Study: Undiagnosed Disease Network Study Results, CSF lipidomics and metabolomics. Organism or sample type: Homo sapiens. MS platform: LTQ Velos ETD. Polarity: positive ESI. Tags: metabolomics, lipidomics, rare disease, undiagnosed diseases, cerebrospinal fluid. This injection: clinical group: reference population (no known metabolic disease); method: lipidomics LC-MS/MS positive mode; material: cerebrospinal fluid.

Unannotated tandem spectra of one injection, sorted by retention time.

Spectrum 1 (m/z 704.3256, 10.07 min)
251.9963:2;
569.0969:2;
619.2516:3;
645.4702:3;
669.3696:2;
685.6895:2;
686.7606:10;
687.3974:100;
695.3575:44;
696.2167:14

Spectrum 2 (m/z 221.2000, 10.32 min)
133.1237:7;
151.0305:6;
161.1616:9;
162.0998:6;
163.1833:21;
175.1458:17;
177.1936:9;
179.1267:10;
193.1959:10;
203.1446:100

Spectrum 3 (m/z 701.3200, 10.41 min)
198.9931:6;
331.0874:8;
387.1507:42;
561.1595:30;
589.1908:34;
617.2217:34;
645.2531:100;
646.2574:12;
673.2844:10;
701.3165:55

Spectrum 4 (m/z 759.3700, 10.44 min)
219.1749:14;
262.2895:6;
303.6862:6;
374.2090:7;
387.1542:10;
589.1806:18;
635.2668:6;
645.2528:52;
701.3153:100;
703.2599:8

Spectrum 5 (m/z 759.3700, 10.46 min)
374.2402:3;
505.2204:5;
674.1603:2;
683.7766:2;
699.3490:3;
701.3640:100;
702.3075:5;
703.4381:4;
740.8248:2;
741.7748:3

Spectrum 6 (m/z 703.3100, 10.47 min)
388.1539:26;
389.1477:67;
562.1626:35;
563.1569:80;
591.1887:53;
618.2256:25;
619.2199:53;
646.2564:43;
647.2518:100;
703.3147:33

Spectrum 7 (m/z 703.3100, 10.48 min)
389.1401:2;
590.2256:1;
591.1917:4;
619.3071:2;
645.3399:4;
646.3344:34;
647.2649:100;
675.2742:3;
685.7322:1

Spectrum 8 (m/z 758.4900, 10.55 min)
120.9658:12;
122.9472:12;
341.8329:11;
374.2072:24;
384.3503:12;
407.2542:22;
505.2337:44;
603.9070:12;
698.9105:15;
699.9205:100

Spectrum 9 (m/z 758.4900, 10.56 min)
374.2743:13;
503.2019:17;
505.3553:66;
698.6618:57;
699.9818:100;
701.0354:55;
723.6014:18;
739.9833:13;
740.7358:21;
741.5814:36

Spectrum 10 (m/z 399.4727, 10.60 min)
181.0825:11;
195.1010:13;
199.0738:47;
207.1012:14;
213.0557:100;
267.1208:26;
299.1654:14;
306.2959:10;
347.3216:11;
376.4567:11

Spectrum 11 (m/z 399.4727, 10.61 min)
199.0919:6;
255.2447:4;
267.1439:5;
299.1312:51;
339.2983:6;
341.3118:4;
353.3479:5;
358.4384:100;
381.2454:17;
382.2773:6

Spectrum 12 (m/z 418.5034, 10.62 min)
98.9756:3;
117.0771:3;
357.4405:6;
358.6623:2;
375.4517:1;
376.4569:100;
377.4605:29

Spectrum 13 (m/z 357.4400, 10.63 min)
181.0786:16;
209.2074:16;
211.2289:18;
225.2173:36;
269.2976:41;
283.3035:40;
295.3201:31;
325.2554:21;
339.3448:100;
354.6880:19

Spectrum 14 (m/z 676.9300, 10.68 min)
356.4341:3;
357.4404:100;
375.4510:30;
376.4569:30

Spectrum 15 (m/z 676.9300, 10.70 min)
357.4196:100;
358.4268:100;
359.4232:2;
375.3459:10;
376.3654:8;
617.4808:1;
658.4614:2;
659.4279:3

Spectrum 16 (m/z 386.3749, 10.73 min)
198.1567:7;
253.2177:7;
255.0676:14;
323.0740:11;
326.3138:12;
331.1307:13;
351.3307:15;
355.6817:9;
368.3104:47;
369.2064:100

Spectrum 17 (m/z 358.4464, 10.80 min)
169.2017:11;
255.1943:8;
271.2202:14;
298.1861:17;
300.2465:11;
313.2158:8;
317.2156:10;
323.1300:16;
340.2431:42;
341.2234:100

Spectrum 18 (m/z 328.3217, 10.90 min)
310.3549:17;
311.3380:100;
328.3186:60

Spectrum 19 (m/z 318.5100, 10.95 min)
301.1866:100

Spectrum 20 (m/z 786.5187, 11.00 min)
568.4644:21;
656.3804:19;
701.2935:52;
705.2505:56;
709.4767:18;
726.3741:100;
728.5432:36;
742.3992:28;
768.1982:45;
769.4669:82

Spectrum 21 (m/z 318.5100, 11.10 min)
99.1345:34;
111.9635:17;
125.1223:26;
157.1065:23;
159.1148:63;
169.9203:27;
218.2529:15;
283.2108:48;
299.7985:38;
301.2790:100

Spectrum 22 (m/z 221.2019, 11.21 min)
133.1763:8;
161.1841:22;
161.9117:7;
163.1981:11;
165.2008:14;
177.1973:8;
179.2115:12;
193.1486:12;
203.1397:100;
204.1511:7

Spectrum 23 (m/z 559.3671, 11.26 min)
253.1241:16;
329.3087:18;
498.9747:16;
501.2922:26;
503.3295:67;
515.0158:16;
524.5073:22;
541.3923:100;
542.4648:75;
549.9227:19

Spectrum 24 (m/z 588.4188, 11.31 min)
501.3974:56;
503.1116:56;
528.3113:24;
529.2284:25;
530.4387:34;
552.1668:21;
553.3706:45;
569.3965:27;
570.4441:100;
571.4495:87

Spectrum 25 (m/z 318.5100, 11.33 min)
99.1160:31;
127.1275:56;
141.8453:14;
157.1507:56;
175.1682:30;
233.2019:16;
243.0848:20;
283.2545:14;
300.2409:46;
301.2469:100

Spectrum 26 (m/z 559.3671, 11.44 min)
123.0423:4;
133.0851:3;
181.0831:6;
195.0971:4;
197.0807:6;
237.2420:3;
239.0945:3;
447.1554:5;
447.2038:4;
503.2143:100

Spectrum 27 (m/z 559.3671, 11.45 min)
429.0966:14;
471.3022:10;
499.1574:23;
501.2505:24;
503.2166:100;
504.2104:8;
515.1992:10;
523.4310:10;
541.2502:66;
542.4003:39

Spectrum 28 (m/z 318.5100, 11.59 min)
95.1101:34;
109.1338:15;
111.1353:26;
127.1309:17;
157.0712:60;
169.1686:22;
191.1244:14;
283.2301:11;
300.1708:34;
301.1597:100

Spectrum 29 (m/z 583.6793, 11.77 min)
219.2624:34;
453.3746:24;
499.1786:26;
523.2983:62;
524.4456:32;
525.4872:66;
539.0135:37;
551.4701:23;
565.3867:100;
566.4475:74

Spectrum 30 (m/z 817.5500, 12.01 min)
219.1575:8;
575.1544:2;
576.2283:64;
631.4229:9;
632.2935:100;
687.3502:3;
688.3409:24;
799.4787:3;
800.5914:6;
817.5614:5

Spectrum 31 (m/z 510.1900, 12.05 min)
163.0608:2;
223.0530:10;
224.0565:7;
237.0803:100;
238.0809:34;
239.0768:73;
280.1177:3;
313.0959:3;
454.1273:8;
510.1896:10

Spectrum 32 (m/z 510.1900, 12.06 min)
237.0558:11;
238.0731:5;
239.0652:12;
313.1214:2;
454.2010:5;
461.1008:100

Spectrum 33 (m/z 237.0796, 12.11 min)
104.1341:20;
109.1455:7;
123.1472:9;
177.1903:15;
179.1318:25;
195.0703:11;
209.0451:8;
218.1969:6;
219.1823:100;
220.2094:7

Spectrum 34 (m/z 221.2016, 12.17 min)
109.1151:5;
113.0717:5;
147.1896:5;
161.1186:12;
162.1065:5;
175.2000:16;
179.1513:12;
193.2153:9;
203.1866:100;
204.2284:9

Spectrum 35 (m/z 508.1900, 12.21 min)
131.0605:2;
175.9489:5;
237.0802:100;
240.9370:2;
242.9295:2;
311.0996:3;
426.9811:3;
462.9418:3;
489.9574:4;
490.9490:10

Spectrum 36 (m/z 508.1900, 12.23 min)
237.0723:30;
420.4388:3;
423.1577:5;
448.2409:8;
459.1479:100;
459.8470:3;
464.3469:3;
489.4839:4;
490.5027:20;
491.4944:9

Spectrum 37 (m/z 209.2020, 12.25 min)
100.1287:16;
113.1112:9;
121.1082:4;
147.1924:5;
149.0504:33;
153.0995:10;
167.1259:47;
167.8851:2;
181.0878:10;
191.1338:100

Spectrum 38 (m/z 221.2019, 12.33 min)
111.1319:10;
121.0961:12;
161.2011:23;
163.1800:21;
165.2145:6;
175.1575:22;
179.1982:15;
193.2146:13;
203.1852:100;
204.0521:10

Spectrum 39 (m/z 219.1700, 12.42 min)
123.1103:16;
145.1272:11;
159.0030:72;
163.0861:100;
173.1626:13;
175.0355:16;
177.1373:41;
178.0632:13;
191.2233:17;
201.1303:62

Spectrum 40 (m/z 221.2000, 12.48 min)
109.0539:11;
161.1529:15;
163.1605:12;
165.1256:18;
175.1933:40;
177.2262:13;
179.1023:17;
193.1352:13;
203.1105:100;
204.0714:14

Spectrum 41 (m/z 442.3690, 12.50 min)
330.2272:12;
357.1498:28;
382.1835:22;
383.1989:22;
384.2054:17;
398.9420:18;
406.3514:14;
407.3098:16;
424.3796:100;
425.2153:53

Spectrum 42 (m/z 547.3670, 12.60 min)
210.2428:10;
417.2767:12;
459.2226:9;
473.2410:11;
487.1071:17;
489.2008:26;
502.8953:10;
511.3993:13;
529.2868:100;
530.3658:99

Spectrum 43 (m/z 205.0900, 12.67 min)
109.1029:17;
131.1571:3;
132.8372:6;
145.1553:32;
147.1131:14;
149.1097:100;
159.1595:12;
164.1060:17;
187.1801:46;
188.1704:13

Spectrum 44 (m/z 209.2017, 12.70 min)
123.1065:8;
135.0991:13;
149.0198:37;
151.1198:8;
153.1872:9;
163.1445:11;
167.2103:28;
181.1948:8;
191.1718:100;
192.1853:13

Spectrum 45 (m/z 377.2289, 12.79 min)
97.0648:100;
99.0444:89;
102.0438:58;
113.0607:90;
141.9105:58;
204.0406:50;
221.2171:51;
354.7343:48;
360.1148:67;
360.2229:65

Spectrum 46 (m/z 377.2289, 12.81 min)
101.0783:18;
113.1059:22;
141.1744:19;
292.9155:20;
317.9778:30;
322.1866:18;
342.0636:17;
343.2185:29;
360.2248:100;
361.2682:79

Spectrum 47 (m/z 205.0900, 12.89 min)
71.0342:1;
111.0781:12;
121.1460:4;
131.0303:5;
145.1483:11;
147.1298:16;
149.0826:100;
164.0581:17;
170.1738:7;
177.1574:20

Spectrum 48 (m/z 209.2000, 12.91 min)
113.0903:5;
124.1522:8;
149.0158:41;
151.1487:19;
152.1906:19;
153.0806:12;
163.1398:11;
167.1227:33;
182.1790:38;
191.1175:100

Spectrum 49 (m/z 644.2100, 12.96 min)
133.0875:58;
182.1015:39;
237.0764:53;
270.2316:48;
278.8797:48;
331.9171:43;
355.0732:58;
357.0674:100;
600.8858:42;
637.6650:46

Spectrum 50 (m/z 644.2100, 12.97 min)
223.0959:12;
357.1487:15;
371.0707:15;
372.1121:10;
373.0710:29;
447.1612:17;
594.5669:25;
595.1832:100;
609.1509:25;
627.5819:15

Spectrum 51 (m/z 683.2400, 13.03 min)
607.3797:21;
623.1959:100;
624.9536:34;
625.5755:27;
627.3732:44;
638.9094:34;
647.2799:29;
665.4417:74;
666.5020:21;
673.9229:22

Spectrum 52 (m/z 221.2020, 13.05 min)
109.1022:8;
147.1461:8;
161.2033:22;
163.1085:8;
165.1647:8;
175.1337:23;
179.1345:19;
193.1719:8;
203.1032:100;
204.2081:19

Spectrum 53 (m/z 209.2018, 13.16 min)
124.0853:15;
139.1395:28;
149.0946:47;
151.0804:17;
152.1160:36;
153.1854:16;
167.1276:40;
181.1216:10;
191.1728:100;
192.1288:14

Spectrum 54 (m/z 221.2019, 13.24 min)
113.0226:9;
133.0895:7;
161.1466:10;
163.1456:19;
175.1400:16;
177.1370:9;
179.1671:10;
193.2316:8;
203.1852:100;
204.2477:15

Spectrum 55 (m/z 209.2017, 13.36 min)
139.1109:12;
149.1122:22;
151.1471:8;
152.1248:17;
163.0876:8;
167.1672:25;
182.1820:24;
191.0784:64;
192.1253:10;
209.2033:100

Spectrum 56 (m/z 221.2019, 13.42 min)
125.1092:8;
147.1768:10;
161.1567:16;
163.2110:19;
165.1283:11;
177.1614:9;
179.1507:22;
193.1772:12;
203.1624:100;
204.2617:13

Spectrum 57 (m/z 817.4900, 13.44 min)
203.0132:1;
264.9554:2;
282.9893:100;
535.4758:29;
547.2150:2;
557.4728:27;
575.4783:6;
591.2532:1;
609.3505:1;
799.4794:3

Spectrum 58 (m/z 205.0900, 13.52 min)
121.1377:14;
135.1371:15;
145.1688:48;
147.0887:17;
149.0427:100;
159.1049:34;
163.1985:66;
164.0711:21;
177.2153:48;
187.2046:51

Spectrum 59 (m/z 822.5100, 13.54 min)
325.1965:5;
368.1505:22;
382.2284:7;
386.2241:16;
548.4103:3;
586.3521:100;
588.4115:4;
604.3493:48;
765.6532:4;
766.5284:32

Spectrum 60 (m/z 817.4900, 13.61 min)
265.0601:2;
282.9784:100;
535.4825:26;
547.3091:4;
557.5087:27;
575.5387:4;
732.2336:2;
757.5992:3;
799.5351:5;
800.7295:8

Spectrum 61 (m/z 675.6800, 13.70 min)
135.1172:4;
184.0732:11;
185.0770:5;
225.0105:4;
303.3070:16;
321.3164:29;
326.8649:4;
338.3428:100;
365.6532:4;
495.4110:4

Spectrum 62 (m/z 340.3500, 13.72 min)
199.2523:3;
227.1961:3;
241.2352:3;
255.2721:4;
269.3124:3;
270.2839:3;
304.3588:28;
305.3293:51;
322.3495:56;
323.3687:100

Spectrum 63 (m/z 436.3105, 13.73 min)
98.9755:4;
376.2900:100;
394.3006:19;
436.3116:86

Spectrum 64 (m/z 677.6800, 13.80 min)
338.4115:53;
339.3286:100;
340.3614:64;
592.5603:8;
617.4297:15;
618.2679:8;
634.2981:6;
659.4001:19;
660.4656:14;
661.5263:25

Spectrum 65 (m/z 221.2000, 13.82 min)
111.1428:2;
137.1105:2;
161.1665:2;
163.2105:3;
175.1227:3;
177.0607:1;
179.2140:2;
203.1194:19;
204.1362:2;
221.1960:100

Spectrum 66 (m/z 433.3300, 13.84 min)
127.0697:90;
141.1106:100;
149.0276:9;
275.0753:88;
289.1230:88;
293.1674:71;
307.1612:44;
320.9684:7;
415.2331:26;
416.3004:16

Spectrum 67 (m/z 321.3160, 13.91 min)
97.0614:6;
109.0826:5;
123.1192:5;
137.1381:5;
195.1386:5;
261.1833:8;
263.1822:5;
279.0851:5;
303.2519:100;
304.3010:8

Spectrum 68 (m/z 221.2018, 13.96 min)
125.1281:12;
137.1500:8;
161.1352:23;
163.1579:23;
165.1152:11;
175.2151:17;
177.1843:9;
193.2243:13;
203.1608:100;
204.1593:13

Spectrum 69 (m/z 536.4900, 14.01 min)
133.0441:4;
141.1644:1;
177.0612:2;
221.2161:2;
239.1376:38;
273.2069:4;
379.2803:100;
503.1436:1;
518.8622:9;
519.4901:36

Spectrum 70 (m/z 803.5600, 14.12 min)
203.2049:7;
204.1797:7;
219.1434:100;
220.1732:76;
221.1199:18;
729.5970:7;
730.5909:14;
784.4607:6;
785.5837:22;
786.5948:90

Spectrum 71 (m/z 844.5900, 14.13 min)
625.4800:21;
626.3517:78;
644.2751:32;
714.3729:24;
785.5027:18;
787.5465:17;
788.5496:100;
818.3472:20;
826.2742:56;
827.6089:32

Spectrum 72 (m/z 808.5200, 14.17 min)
152.0074:11;
219.1753:6;
241.1573:6;
370.1754:22;
371.1785:19;
372.1810:5;
588.3436:5;
589.3462:16;
590.3494:9;
808.5170:100

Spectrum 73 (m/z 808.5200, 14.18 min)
241.1958:6;
242.1783:4;
370.2450:34;
371.2071:32;
372.2229:7;
588.4750:39;
589.4620:100;
590.4435:45

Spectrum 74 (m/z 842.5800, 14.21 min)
289.1071:42;
485.3170:32;
606.6600:50;
624.2214:45;
669.0014:39;
742.7177:56;
752.5595:100;
798.1757:87;
824.0469:67;
824.8759:33

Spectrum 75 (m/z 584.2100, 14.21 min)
163.0611:2;
237.0805:100;
238.0811:34;
239.0771:52;
311.0994:5;
312.1005:3;
313.0970:6

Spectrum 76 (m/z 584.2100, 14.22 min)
237.0708:16;
238.0738:7;
239.0640:10;
313.1100:2;
371.1636:2;
372.1283:2;
373.1859:4;
533.4301:2;
534.4091:16;
535.1833:100

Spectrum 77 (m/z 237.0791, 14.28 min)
104.1117:41;
109.1096:7;
123.1107:8;
152.0796:13;
177.1939:19;
179.1481:18;
191.1295:9;
195.1318:11;
219.1231:100;
220.1427:12

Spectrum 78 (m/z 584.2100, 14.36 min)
163.0607:2;
237.0803:100;
238.0809:34;
239.0768:56;
311.0995:5;
312.0994:3;
313.0965:6

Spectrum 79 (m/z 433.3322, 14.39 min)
85.0782:47;
99.1011:18;
127.0891:75;
141.1197:85;
148.9924:13;
275.0903:100;
289.1448:96;
293.1318:21;
307.1619:24;
415.2360:5

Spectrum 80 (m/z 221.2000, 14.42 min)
125.0627:1;
137.1495:1;
163.1432:2;
165.1661:1;
175.2053:4;
177.2307:1;
193.0823:2;
203.0988:18;
204.2106:2;
221.1961:100

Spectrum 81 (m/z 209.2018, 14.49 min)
109.1217:7;
135.0924:10;
139.1492:42;
149.1462:40;
151.1351:9;
152.1663:37;
163.1772:14;
167.1299:53;
181.0925:6;
191.1317:100

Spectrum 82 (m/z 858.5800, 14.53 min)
708.6830:49;
773.1516:76;
776.7267:50;
781.6052:53;
798.5364:79;
799.3981:81;
801.4258:53;
831.1135:59;
840.2369:100;
841.3356:98

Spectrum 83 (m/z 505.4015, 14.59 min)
375.2896:21;
445.2617:66;
447.2338:35;
469.2348:28;
470.2521:22;
486.8371:38;
487.5553:100;
488.4479:57;
496.9011:90;
497.5851:34

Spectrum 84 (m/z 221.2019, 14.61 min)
161.1719:3;
163.1019:2;
165.1435:1;
175.1664:4;
179.1900:6;
185.1532:1;
193.1510:2;
203.1832:15;
204.0577:4;
221.1987:100

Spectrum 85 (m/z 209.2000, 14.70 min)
124.1312:13;
135.1449:8;
149.0636:45;
151.1731:15;
152.1820:31;
153.0774:10;
163.1840:12;
167.1119:34;
182.2333:45;
191.1570:100

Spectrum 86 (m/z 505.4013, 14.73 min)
417.3805:14;
421.0973:10;
431.2637:9;
445.2831:27;
446.3692:10;
447.1854:19;
470.2796:11;
487.2576:73;
488.3009:61;
497.1208:100

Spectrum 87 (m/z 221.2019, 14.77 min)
125.0780:7;
133.0584:7;
161.2107:13;
163.2031:12;
165.0928:9;
175.1201:17;
179.1496:6;
193.1667:10;
203.1202:100;
204.0891:22

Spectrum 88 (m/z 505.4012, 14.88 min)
375.2806:24;
377.6911:18;
405.2235:18;
417.4182:17;
445.2409:37;
447.1089:55;
470.4017:18;
487.3229:51;
488.2806:100;
496.8312:82

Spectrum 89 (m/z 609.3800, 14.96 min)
363.2495:25;
377.2477:25;
419.3167:33;
475.3055:67;
479.2693:23;
521.3132:28;
549.4040:64;
551.3336:39;
590.7035:41;
591.5122:100

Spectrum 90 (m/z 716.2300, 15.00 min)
223.0645:12;
237.0801:49;
281.0521:17;
285.0105:11;
299.0626:11;
341.0187:34;
355.0708:100;
359.0294:26;
371.1022:14;
429.0902:32

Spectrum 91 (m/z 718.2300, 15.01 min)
237.0803:78;
239.0760:23;
341.0185:37;
343.0164:37;
355.0708:94;
356.0726:61;
357.0691:100;
359.0302:26;
361.0274:28;
431.0882:44

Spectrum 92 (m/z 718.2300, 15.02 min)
373.0722:8;
429.0930:12;
430.0941:11;
431.0795:26;
445.0837:9;
446.2287:8;
447.1185:22;
653.1329:11;
669.0748:100;
683.1680:35

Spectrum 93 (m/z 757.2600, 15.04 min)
311.1362:27;
467.3262:26;
627.3300:34;
671.5559:29;
697.3079:100;
698.3945:30;
699.3774:37;
721.3152:41;
738.5376:26;
739.5511:44

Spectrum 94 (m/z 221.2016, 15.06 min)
109.1118:2;
161.1938:4;
163.1385:4;
165.0967:1;
175.1316:3;
179.2243:3;
193.1905:3;
203.1714:14;
204.2298:2;
221.2045:100

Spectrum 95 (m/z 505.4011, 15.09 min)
429.3185:15;
445.3309:12;
446.5378:11;
447.3630:11;
475.5625:10;
487.1959:55;
488.2992:33;
496.8873:46;
497.4926:28;
505.4056:100

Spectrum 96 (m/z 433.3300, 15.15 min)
85.0661:35;
127.0892:54;
141.0712:62;
148.9952:35;
275.0515:100;
289.0773:94;
293.1325:19;
307.1656:15;
415.2827:11;
416.3104:15

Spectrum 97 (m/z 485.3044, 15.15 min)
123.0419:75;
164.9192:43;
181.0840:84;
195.0989:67;
253.1400:39;
255.1185:38;
256.2630:100;
295.1501:42;
325.1602:46;
353.1912:67

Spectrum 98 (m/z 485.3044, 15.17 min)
237.0945:14;
355.1451:32;
359.2906:13;
397.3068:14;
411.2430:16;
425.1264:72;
427.2322:34;
466.3609:16;
467.3568:100;
468.4122:17

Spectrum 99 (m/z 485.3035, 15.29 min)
325.1589:17;
353.2901:23;
359.2116:19;
397.2177:21;
411.2952:23;
425.3055:56;
427.2144:45;
449.2394:16;
467.3352:100;
468.3377:30

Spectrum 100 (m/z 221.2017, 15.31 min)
136.1736:8;
149.0647:9;
161.1368:14;
162.0102:7;
165.1928:9;
177.1473:6;
179.0820:19;
193.2070:14;
203.1499:100;
204.0247:16
